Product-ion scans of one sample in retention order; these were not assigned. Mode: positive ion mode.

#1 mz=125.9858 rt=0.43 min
| m/z | rel. int. |
|---|---|
| 40.942 | 20 |
| 40.969 | 999 |
| 56.963 | 150 |

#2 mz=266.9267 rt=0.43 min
| m/z | rel. int. |
|---|---|
| 152.945 | 103 |
| 183.961 | 148 |
| 184.960 | 999 |
| 185.032 | 42 |
| 221.066 | 81 |
| 225.986 | 295 |
| 235.032 | 106 |
| 249.867 | 188 |

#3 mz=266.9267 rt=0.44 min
| m/z | rel. int. |
|---|---|
| 66.972 | 275 |
| 98.974 | 309 |
| 110.958 | 999 |
| 110.992 | 52 |
| 111.014 | 25 |
| 129.004 | 294 |
| 131.000 | 310 |
| 131.023 | 43 |
| 190.847 | 38 |

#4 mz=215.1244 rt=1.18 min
| m/z | rel. int. |
|---|---|
| 42.034 | 302 |
| 42.066 | 29 |
| 96.960 | 619 |
| 96.999 | 24 |
| 97.944 | 66 |
| 97.962 | 342 |
| 99.002 | 259 |
| 99.024 | 30 |
| 101.927 | 25 |
| 113.956 | 183 |
| 113.983 | 27 |
| 140.918 | 29 |
| 187.850 | 71 |
| 198.990 | 80 |
| 215.126 | 999 |

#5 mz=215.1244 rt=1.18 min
| m/z | rel. int. |
|---|---|
| 55.934 | 999 |
| 55.969 | 51 |
| 55.980 | 78 |
| 56.940 | 159 |
| 57.941 | 287 |
| 62.982 | 154 |
| 62.998 | 22 |
| 90.901 | 41 |
| 97.938 | 213 |
| 99.055 | 37 |
| 99.066 | 21 |
| 107.952 | 180 |
| 116.913 | 168 |
| 137.886 | 232 |
| 137.919 | 27 |

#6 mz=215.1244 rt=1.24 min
| m/z | rel. int. |
|---|---|
| 43.017 | 128 |
| 43.024 | 47 |
| 55.933 | 153 |
| 57.012 | 34 |
| 70.063 | 90 |
| 70.089 | 11 |
| 84.959 | 142 |
| 85.006 | 6 |
| 86.945 | 37 |
| 96.959 | 120 |
| 101.943 | 52 |
| 102.941 | 40 |
| 113.946 | 10 |
| 122.947 | 172 |
| 131.944 | 112 |
| 131.970 | 20 |
| 171.011 | 147 |
| 215.126 | 999 |

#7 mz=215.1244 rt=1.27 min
| m/z | rel. int. |
|---|---|
| 55.934 | 185 |
| 55.956 | 33 |
| 55.973 | 7 |
| 56.934 | 114 |
| 97.028 | 189 |
| 97.071 | 10 |
| 97.961 | 181 |
| 98.009 | 9 |
| 102.937 | 46 |
| 107.008 | 185 |
| 107.063 | 12 |
| 121.062 | 15 |
| 122.061 | 43 |
| 122.078 | 6 |
| 133.929 | 177 |
| 133.958 | 18 |
| 147.042 | 17 |
| 215.124 | 999 |

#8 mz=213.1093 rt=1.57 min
| m/z | rel. int. |
|---|---|
| 84.961 | 337 |
| 85.087 | 9 |
| 85.943 | 62 |
| 97.865 | 24 |
| 108.011 | 48 |
| 121.100 | 78 |
| 127.976 | 22 |
| 131.949 | 19 |
| 137.097 | 195 |
| 137.129 | 21 |
| 169.818 | 36 |
| 181.065 | 10 |
| 182.998 | 151 |
| 197.116 | 24 |
| 213.109 | 999 |

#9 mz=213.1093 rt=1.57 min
| m/z | rel. int. |
|---|---|
| 70.980 | 604 |
| 73.945 | 811 |
| 74.005 | 35 |
| 81.068 | 213 |
| 83.087 | 45 |
| 84.959 | 999 |
| 85.006 | 48 |
| 96.960 | 938 |
| 97.003 | 35 |
| 128.059 | 203 |
| 153.021 | 541 |
| 153.058 | 24 |
| 197.093 | 342 |

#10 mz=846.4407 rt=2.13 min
| m/z | rel. int. |
|---|---|
| 88.039 | 43 |
| 91.040 | 39 |
| 107.086 | 30 |
| 119.085 | 999 |
| 119.139 | 28 |
| 120.086 | 28 |
| 129.054 | 42 |
| 135.080 | 595 |
| 135.137 | 21 |
| 146.057 | 42 |
| 147.064 | 89 |
| 191.108 | 42 |
| 207.139 | 23 |
| 281.137 | 83 |
| 288.190 | 23 |
| 289.178 | 39 |
| 309.157 | 20 |
| 415.210 | 132 |
| 469.126 | 41 |

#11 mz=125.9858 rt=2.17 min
| m/z | rel. int. |
|---|---|
| 40.970 | 999 |
| 40.993 | 72 |
| 56.963 | 592 |
| 57.002 | 44 |

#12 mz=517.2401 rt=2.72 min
| m/z | rel. int. |
|---|---|
| 83.010 | 145 |
| 111.004 | 75 |
| 111.041 | 641 |
| 111.079 | 27 |
| 157.101 | 154 |
| 179.083 | 395 |
| 180.084 | 20 |
| 239.102 | 58 |
| 249.088 | 493 |
| 250.090 | 32 |
| 267.098 | 130 |
| 267.136 | 137 |
| 327.157 | 999 |
| 328.159 | 26 |
| 355.151 | 192 |
| 356.154 | 26 |
| 415.172 | 51 |
| 517.242 | 135 |

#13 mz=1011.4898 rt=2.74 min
| m/z | rel. int. |
|---|---|
| 83.010 | 54 |
| 111.041 | 211 |
| 157.101 | 21 |
| 179.083 | 162 |
| 249.088 | 222 |
| 267.099 | 77 |
| 267.135 | 87 |
| 327.157 | 969 |
| 327.247 | 25 |
| 328.160 | 33 |
| 355.152 | 270 |
| 415.173 | 63 |
| 517.241 | 999 |
| 517.354 | 27 |
| 518.245 | 51 |

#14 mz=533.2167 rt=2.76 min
| m/z | rel. int. |
|---|---|
| 111.040 | 50 |
| 117.069 | 31 |
| 127.015 | 189 |
| 136.084 | 101 |
| 157.101 | 488 |
| 157.137 | 36 |
| 157.160 | 30 |
| 186.989 | 98 |
| 195.057 | 62 |
| 195.078 | 332 |
| 199.057 | 29 |
| 215.021 | 100 |
| 216.044 | 45 |
| 255.074 | 126 |
| 265.062 | 263 |
| 275.072 | 53 |
| 278.144 | 84 |
| 283.074 | 202 |
| 283.128 | 180 |
| 284.293 | 37 |
| 289.098 | 150 |
| 297.117 | 48 |
| 343.132 | 999 |
| 343.225 | 33 |
| 353.114 | 58 |
| 371.126 | 311 |
| 371.201 | 35 |
| 372.148 | 47 |
| 372.237 | 32 |
| 385.171 | 45 |
| 431.153 | 173 |
| 432.151 | 82 |
| 432.277 | 31 |
| 483.348 | 66 |
| 515.334 | 36 |
| 533.214 | 761 |

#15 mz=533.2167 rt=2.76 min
| m/z | rel. int. |
|---|---|
| 98.979 | 97 |
| 141.020 | 107 |
| 157.100 | 768 |
| 157.158 | 31 |
| 195.076 | 999 |
| 195.127 | 33 |
| 195.190 | 39 |
| 201.043 | 286 |
| 229.035 | 112 |
| 229.073 | 214 |
| 229.850 | 26 |
| 230.082 | 98 |
| 230.102 | 22 |
| 250.092 | 158 |
| 250.140 | 23 |
| 255.063 | 33 |
| 265.063 | 102 |
| 282.119 | 77 |
| 283.071 | 26 |
| 283.103 | 172 |
| 297.111 | 138 |
| 297.686 | 22 |
| 301.111 | 31 |
| 323.117 | 85 |
| 343.128 | 419 |
| 343.168 | 35 |
| 371.120 | 148 |
| 396.875 | 45 |
| 431.168 | 49 |
| 437.126 | 34 |
| 444.226 | 163 |
| 446.109 | 88 |
| 501.346 | 106 |
| 530.062 | 32 |

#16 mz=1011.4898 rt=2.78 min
| m/z | rel. int. |
|---|---|
| 249.088 | 29 |
| 327.156 | 150 |
| 355.151 | 52 |
| 517.240 | 999 |
| 518.244 | 27 |
| 1011.491 | 174 |

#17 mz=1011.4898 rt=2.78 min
| m/z | rel. int. |
|---|---|
| 83.010 | 23 |
| 111.041 | 156 |
| 157.100 | 35 |
| 179.083 | 140 |
| 239.103 | 25 |
| 249.088 | 186 |
| 267.099 | 89 |
| 267.135 | 94 |
| 327.157 | 999 |
| 327.246 | 29 |
| 328.157 | 20 |
| 355.151 | 222 |
| 415.173 | 85 |
| 517.241 | 972 |
| 518.242 | 53 |

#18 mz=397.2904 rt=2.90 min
| m/z | rel. int. |
|---|---|
| 92.918 | 383 |
| 98.973 | 317 |
| 98.993 | 37 |
| 99.986 | 406 |
| 127.022 | 999 |
| 137.063 | 210 |
| 137.082 | 73 |
| 149.065 | 544 |
| 167.039 | 263 |
| 182.055 | 540 |
| 205.052 | 402 |
| 247.155 | 138 |
| 253.068 | 162 |
| 315.180 | 964 |
| 315.275 | 36 |
| 315.312 | 30 |
| 343.052 | 207 |

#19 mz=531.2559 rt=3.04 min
| m/z | rel. int. |
|---|---|
| 83.009 | 207 |
| 111.005 | 35 |
| 125.057 | 999 |
| 125.113 | 30 |
| 142.077 | 23 |
| 157.101 | 477 |
| 157.926 | 22 |
| 158.103 | 50 |
| 179.082 | 303 |
| 245.114 | 29 |
| 249.088 | 781 |
| 249.164 | 24 |
| 267.097 | 37 |
| 281.148 | 56 |
| 333.176 | 31 |
| 341.171 | 164 |
| 369.168 | 35 |
| 503.300 | 24 |

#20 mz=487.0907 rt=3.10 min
| m/z | rel. int. |
|---|---|
| 55.053 | 549 |
| 73.028 | 999 |
| 73.058 | 56 |
| 74.032 | 686 |
| 74.075 | 54 |
| 95.085 | 418 |
| 165.058 | 534 |
| 203.091 | 959 |
| 203.149 | 48 |
| 249.076 | 261 |
| 301.147 | 30 |
| 327.080 | 102 |
| 327.179 | 22 |
| 428.005 | 80 |

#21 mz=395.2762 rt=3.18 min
| m/z | rel. int. |
|---|---|
| 81.033 | 357 |
| 83.049 | 920 |
| 83.083 | 130 |
| 93.026 | 864 |
| 116.049 | 999 |
| 116.082 | 101 |
| 121.854 | 123 |
| 240.256 | 93 |
| 256.103 | 285 |
| 263.884 | 176 |

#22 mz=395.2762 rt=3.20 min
| m/z | rel. int. |
|---|---|
| 55.052 | 603 |
| 107.049 | 510 |
| 107.095 | 45 |
| 119.078 | 56 |
| 120.089 | 120 |
| 300.067 | 999 |
| 300.117 | 171 |
| 300.188 | 70 |

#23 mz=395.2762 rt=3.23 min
| m/z | rel. int. |
|---|---|
| 85.101 | 999 |
| 102.039 | 49 |
| 196.236 | 106 |
| 199.985 | 65 |
| 218.041 | 285 |
| 218.076 | 34 |
| 269.103 | 437 |
| 269.135 | 49 |
| 269.181 | 49 |

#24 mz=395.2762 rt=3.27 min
| m/z | rel. int. |
|---|---|
| 79.052 | 453 |
| 97.028 | 999 |
| 97.047 | 149 |
| 97.101 | 374 |
| 171.046 | 560 |
| 171.100 | 74 |
| 187.774 | 201 |
| 273.115 | 780 |
| 273.169 | 44 |

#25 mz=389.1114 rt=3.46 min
| m/z | rel. int. |
|---|---|
| 73.045 | 28 |
| 149.044 | 540 |
| 150.045 | 21 |
| 167.055 | 68 |
| 207.032 | 155 |
| 223.063 | 999 |
| 223.118 | 32 |
| 224.064 | 64 |
| 281.051 | 507 |
| 282.052 | 24 |
| 297.082 | 335 |
| 298.081 | 33 |
| 355.070 | 105 |
| 371.099 | 37 |

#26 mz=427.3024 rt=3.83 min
| m/z | rel. int. |
|---|---|
| 55.053 | 479 |
| 58.959 | 540 |
| 59.060 | 999 |
| 59.081 | 114 |
| 93.065 | 113 |
| 120.978 | 155 |
| 163.074 | 410 |
| 163.100 | 42 |
| 199.906 | 478 |
| 207.068 | 447 |
| 207.108 | 91 |
| 207.143 | 49 |
| 261.147 | 798 |
| 261.213 | 49 |
| 303.123 | 472 |
| 303.153 | 98 |
| 317.390 | 120 |

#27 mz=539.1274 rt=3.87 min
| m/z | rel. int. |
|---|---|
| 73.046 | 21 |
| 89.091 | 23 |
| 207.030 | 41 |
| 223.063 | 999 |
| 223.120 | 28 |
| 224.062 | 33 |
| 225.042 | 57 |
| 260.740 | 24 |
| 281.050 | 601 |
| 288.923 | 46 |
| 297.080 | 119 |
| 299.058 | 37 |
| 300.051 | 22 |
| 355.068 | 767 |
| 355.161 | 28 |
| 356.063 | 35 |
| 371.102 | 245 |
| 373.075 | 35 |
| 429.088 | 45 |
| 503.103 | 20 |

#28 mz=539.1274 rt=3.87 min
| m/z | rel. int. |
|---|---|
| 73.046 | 29 |
| 74.044 | 30 |
| 89.059 | 24 |
| 207.031 | 28 |
| 209.010 | 43 |
| 223.062 | 866 |
| 223.139 | 33 |
| 224.042 | 22 |
| 225.042 | 35 |
| 248.985 | 27 |
| 257.086 | 50 |
| 258.231 | 31 |
| 266.998 | 96 |
| 281.051 | 999 |
| 282.057 | 73 |
| 339.037 | 50 |
| 341.019 | 45 |
| 355.070 | 994 |
| 355.235 | 34 |
| 356.069 | 78 |
| 371.099 | 24 |
| 429.087 | 40 |
| 443.262 | 29 |
| 503.106 | 33 |
| 533.170 | 35 |

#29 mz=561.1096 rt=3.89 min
| m/z | rel. int. |
|---|---|
| 69.069 | 332 |
| 69.098 | 14 |
| 73.046 | 396 |
| 73.091 | 17 |
| 139.880 | 23 |
| 193.995 | 235 |
| 194.009 | 65 |
| 194.047 | 9 |
| 237.081 | 73 |
| 251.158 | 63 |
| 271.001 | 109 |
| 284.043 | 277 |
| 543.094 | 141 |
| 543.142 | 22 |
| 544.351 | 147 |
| 559.395 | 51 |
| 561.110 | 999 |

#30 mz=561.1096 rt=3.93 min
| m/z | rel. int. |
|---|---|
| 64.977 | 75 |
| 74.045 | 119 |
| 97.027 | 243 |
| 97.049 | 22 |
| 97.078 | 11 |
| 234.029 | 296 |
| 234.087 | 28 |
| 234.108 | 16 |
| 283.052 | 19 |
| 324.157 | 93 |
| 358.066 | 63 |
| 358.092 | 11 |
| 377.198 | 123 |
| 377.252 | 17 |
| 515.316 | 324 |
| 515.434 | 14 |
| 543.104 | 336 |
| 543.200 | 17 |
| 561.108 | 999 |

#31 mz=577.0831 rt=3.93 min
| m/z | rel. int. |
|---|---|
| 163.039 | 33 |
| 353.263 | 12 |
| 379.111 | 27 |
| 434.169 | 27 |
| 434.968 | 16 |
| 479.719 | 24 |
| 536.110 | 33 |
| 560.947 | 8 |
| 573.415 | 32 |
| 574.201 | 6 |
| 577.086 | 999 |

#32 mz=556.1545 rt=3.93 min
| m/z | rel. int. |
|---|---|
| 207.029 | 43 |
| 223.063 | 145 |
| 225.043 | 170 |
| 281.051 | 112 |
| 282.051 | 50 |
| 297.082 | 110 |
| 299.060 | 29 |
| 355.070 | 999 |
| 356.071 | 93 |
| 371.101 | 439 |
| 371.224 | 26 |
| 372.100 | 72 |
| 373.078 | 48 |
| 429.088 | 60 |
| 503.105 | 75 |
| 505.090 | 20 |
| 521.117 | 158 |
| 522.122 | 24 |

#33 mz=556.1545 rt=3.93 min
| m/z | rel. int. |
|---|---|
| 73.047 | 80 |
| 89.059 | 30 |
| 209.011 | 21 |
| 223.063 | 319 |
| 225.043 | 83 |
| 266.998 | 64 |
| 281.050 | 202 |
| 297.081 | 24 |
| 341.014 | 24 |
| 355.070 | 999 |
| 355.161 | 23 |
| 356.069 | 93 |
| 371.100 | 40 |
| 429.087 | 34 |

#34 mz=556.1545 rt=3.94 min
| m/z | rel. int. |
|---|---|
| 45.015 | 36 |
| 45.033 | 49 |
| 73.046 | 999 |
| 73.089 | 27 |
| 89.058 | 32 |
| 147.065 | 44 |
| 149.045 | 24 |
| 176.981 | 30 |
| 192.979 | 49 |
| 207.032 | 620 |
| 208.035 | 47 |
| 209.012 | 26 |
| 214.912 | 21 |
| 223.064 | 162 |
| 248.988 | 21 |
| 265.021 | 65 |
| 266.999 | 678 |
| 281.051 | 769 |
| 324.985 | 24 |
| 355.071 | 315 |
| 356.072 | 33 |

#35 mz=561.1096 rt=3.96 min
| m/z | rel. int. |
|---|---|
| 169.033 | 813 |
| 169.081 | 80 |
| 177.082 | 287 |
| 224.115 | 320 |
| 227.251 | 658 |
| 227.281 | 70 |
| 246.952 | 617 |
| 247.024 | 32 |
| 268.998 | 206 |
| 411.972 | 199 |
| 413.833 | 28 |
| 468.887 | 79 |
| 469.538 | 151 |
| 473.269 | 435 |
| 473.334 | 41 |
| 543.102 | 251 |
| 561.113 | 999 |

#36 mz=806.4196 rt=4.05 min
| m/z | rel. int. |
|---|---|
| 57.069 | 28 |
| 88.075 | 116 |
| 102.090 | 39 |
| 270.279 | 999 |
| 271.282 | 27 |
| 344.297 | 50 |
| 806.419 | 623 |

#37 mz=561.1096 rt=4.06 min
| m/z | rel. int. |
|---|---|
| 231.174 | 14 |
| 339.665 | 19 |
| 384.212 | 8 |
| 422.114 | 18 |
| 488.965 | 7 |
| 507.181 | 8 |
| 543.103 | 6 |
| 557.531 | 6 |
| 557.731 | 5 |
| 558.609 | 6 |
| 561.110 | 999 |

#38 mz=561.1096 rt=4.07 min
| m/z | rel. int. |
|---|---|
| 143.139 | 181 |
| 211.091 | 183 |
| 393.211 | 837 |
| 477.260 | 591 |
| 531.378 | 428 |
| 531.435 | 45 |
| 558.194 | 255 |
| 561.112 | 999 |

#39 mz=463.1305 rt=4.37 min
| m/z | rel. int. |
|---|---|
| 149.045 | 275 |
| 167.054 | 20 |
| 207.031 | 132 |
| 223.063 | 999 |
| 223.138 | 27 |
| 224.065 | 22 |
| 266.999 | 47 |
| 281.050 | 583 |
| 297.083 | 632 |
| 341.018 | 44 |
| 355.070 | 306 |
| 356.072 | 24 |
| 371.100 | 366 |
| 372.097 | 21 |
| 429.087 | 88 |
| 445.117 | 56 |

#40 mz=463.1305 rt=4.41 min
| m/z | rel. int. |
|---|---|
| 73.046 | 24 |
| 149.044 | 253 |
| 167.055 | 36 |
| 207.032 | 75 |
| 223.063 | 999 |
| 224.063 | 31 |
| 266.999 | 26 |
| 281.051 | 670 |
| 282.051 | 40 |
| 297.082 | 705 |
| 298.083 | 32 |
| 341.016 | 47 |
| 355.069 | 377 |
| 356.071 | 26 |
| 371.100 | 341 |
| 372.102 | 21 |
| 429.088 | 87 |
| 445.119 | 44 |

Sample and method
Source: Thapsia garganica
Preparation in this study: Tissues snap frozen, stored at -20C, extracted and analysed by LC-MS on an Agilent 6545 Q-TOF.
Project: Thapsia Chemical Defense
